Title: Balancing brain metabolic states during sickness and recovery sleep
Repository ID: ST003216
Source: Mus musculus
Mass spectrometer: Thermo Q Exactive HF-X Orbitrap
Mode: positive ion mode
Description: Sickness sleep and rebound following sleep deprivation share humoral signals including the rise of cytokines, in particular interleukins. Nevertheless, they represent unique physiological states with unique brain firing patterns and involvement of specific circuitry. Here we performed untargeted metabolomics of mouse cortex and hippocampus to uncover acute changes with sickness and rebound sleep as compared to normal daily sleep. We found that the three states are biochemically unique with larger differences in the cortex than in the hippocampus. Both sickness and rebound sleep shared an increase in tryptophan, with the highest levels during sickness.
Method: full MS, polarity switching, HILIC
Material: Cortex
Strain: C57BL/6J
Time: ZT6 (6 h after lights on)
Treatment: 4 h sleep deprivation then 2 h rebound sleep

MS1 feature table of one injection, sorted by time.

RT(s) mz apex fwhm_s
1330 194.084 1.9e6 8
1332 140.082 3.9e5 19
1332 137.082 2.9e5 10
1333 114.066 5.3e6 6
1339 124.097 1.5e6 8
1343 114.066 5.3e6 17
1345 194.084 2.1e6 14
1348 239.139 4.7e6 5
1348 104.071 3.0e6 39
1352 114.066 4.9e6 7
1352 98.071 8.5e5 5
1352 73.076 5.4e5 5
1355 239.139 4.3e6 6
1357 194.084 2.1e6 13
1363 114.066 5.1e6 47
1363 239.139 4.9e6 30
1363 104.070 3.1e6 6
1365 85.076 8.4e5 5
1369 98.071 2.3e6 5
1369 140.082 1.1e6 5
1369 73.076 1.1e6 5
1369 112.087 8.2e5 5
1369 84.056 7.9e5 5
1369 113.071 7.0e5 8
1369 110.071 5.6e5 8
1369 137.082 5.1e5 9
1369 87.055 4.8e5 5
1369 126.066 4.1e5 5
1369 117.066 4.0e5 6
1369 122.071 4.0e5 14
1369 97.076 3.7e5 11
1369 128.082 3.6e5 9
1369 156.077 3.4e5 8
1369 152.082 3.4e5 5
1369 165.077 3.2e5 15
1369 89.071 3.2e5 8
1369 141.077 3.0e5 10
1374 88.076 6.3e6 5
1379 104.070 3.3e6 17
1384 88.076 6.2e6 11
1385 98.071 2.8e6 5
1385 73.076 1.4e6 5
1385 112.087 1.1e6 5
1385 140.082 8.5e5 5
1385 84.056 5.9e5 7
1385 137.082 4.9e5 5
1385 179.093 4.1e5 6
1385 165.077 3.6e5 5
1385 156.077 3.5e5 7
1385 123.066 3.4e5 6
1385 126.066 3.1e5 5
1385 128.082 3.0e5 6
1385 97.076 2.9e5 7
1390 98.071 1.1e6 7
1390 110.071 5.5e5 6
1396 239.139 4.6e6 16
1396 171.113 4.0e6 81
1396 104.071 3.6e6 24
1396 130.159 1.9e6 95
1397 88.076 6.3e6 17
1401 194.084 2.7e6 38
1402 100.076 6.9e5 54
1405 239.139 4.3e6 5
1411 239.139 4.8e6 13
1411 104.071 4.0e6 13
1411 130.159 2.0e6 14
1412 88.076 6.0e6 8
1412 125.071 3.9e6 199
1413 84.056 5.2e5 5
1413 140.082 5.1e5 5
1413 73.076 4.7e5 7
1418 114.066 4.8e6 25
1418 194.084 3.1e6 16
1418 124.097 1.2e6 11
1419 98.071 8.6e5 5
1419 212.098 3.5e5 5
1420 88.076 5.5e6 6
1424 85.076 7.8e5 5
1424 110.071 4.1e5 5
1428 104.071 4.1e6 15
1428 194.084 3.1e6 14
1428 130.159 2.1e6 14
1431 88.076 5.8e6 8
1439 212.097 3.9e5 8
1442 114.066 4.3e6 17
1442 130.159 2.2e6 8
1444 104.071 4.6e6 15
1451 239.139 4.7e6 38
1453 171.113 4.5e6 37
1453 194.084 3.4e6 23
1453 83.060 1.8e6 45
1453 190.107 1.4e6 95
1453 85.076 1.2e6 5
1453 99.055 8.1e5 7
1453 103.087 4.5e5 8
1455 125.071 4.1e6 45
1455 118.086 3.4e6 38
1455 98.071 1.4e6 8
1455 122.071 3.0e5 9
1456 110.071 4.4e5 9
1456 126.066 3.4e5 8
1456 137.082 3.4e5 9
1460 88.076 6.1e6 19
1461 194.084 3.7e6 15
1464 114.066 4.6e6 17
1464 98.071 8.8e5 5
1464 112.087 7.0e5 5
1464 73.076 5.7e5 5
1464 140.082 5.5e5 5
1464 97.076 3.5e5 5
1464 126.066 3.0e5 5
1466 104.070 4.8e6 19
1466 171.113 4.6e6 17
1466 130.159 2.6e6 35
1469 118.086 3.5e6 17
1475 239.139 4.4e6 10
1476 104.071 4.4e6 7
1479 194.084 3.7e6 15
1483 124.097 1.2e6 5
1487 171.113 4.7e6 21
1487 85.076 1.6e6 6
1487 98.071 1.3e6 5
1487 112.087 6.6e5 5
1487 110.071 5.4e5 5
1488 239.139 4.7e6 10
1488 194.084 3.9e6 8
1495 88.076 5.5e6 6
1495 125.071 3.9e6 51
1496 114.066 3.9e6 10
1500 190.107 1.9e6 48
1502 130.050 1.2e6 64
1504 132.102 1.4e6 23
1505 194.084 4.1e6 13
1507 104.071 4.9e6 22
1510 88.076 6.1e6 7
1511 136.022 1.2e6 93
1512 194.085 4.3e6 11
1512 135.101 2.8e6 46
1512 98.071 1.6e6 5
1512 112.087 9.4e5 5
1512 110.071 7.1e5 5
1512 97.076 5.3e5 5
1512 122.071 4.6e5 5
1512 163.098 3.1e5 8
1512 137.082 3.0e5 7
1514 130.159 3.1e6 30
1514 124.097 1.1e6 7
1515 85.076 1.1e6 8
1518 114.066 3.8e6 46
1518 118.086 3.6e6 33
1522 104.071 5.3e6 16
1522 212.098 4.7e5 6
1530 190.107 1.8e6 35
1531 98.071 1.2e6 8
1531 112.087 6.5e5 8
1531 140.082 5.4e5 7
1531 122.071 4.2e5 8
1531 126.066 3.4e5 7
1531 123.066 3.3e5 7
1531 137.082 3.3e5 7
1532 85.076 3.2e6 5
1532 103.087 7.3e5 8
1532 110.071 5.7e5 9
1533 86.060 9.6e5 117
1537 85.076 6.9e5 5
1539 104.070 5.6e6 11
1539 239.139 5.2e6 26
1544 171.113 5.3e6 31
1544 194.084 4.4e6 32
1544 118.086 4.0e6 31
1551 85.076 1.4e6 7
1552 104.070 6.3e6 13
1552 118.086 3.8e6 7
1552 83.060 2.0e6 51
1552 99.055 6.9e5 6
1552 112.087 5.3e5 5
1552 110.071 3.9e5 5
1552 103.086 3.2e5 6
1552 122.071 2.9e5 6
1553 98.071 1.4e6 6
1553 73.076 7.7e5 5
1553 140.082 6.4e5 6
1553 84.055 6.0e5 6
1553 137.082 4.3e5 6
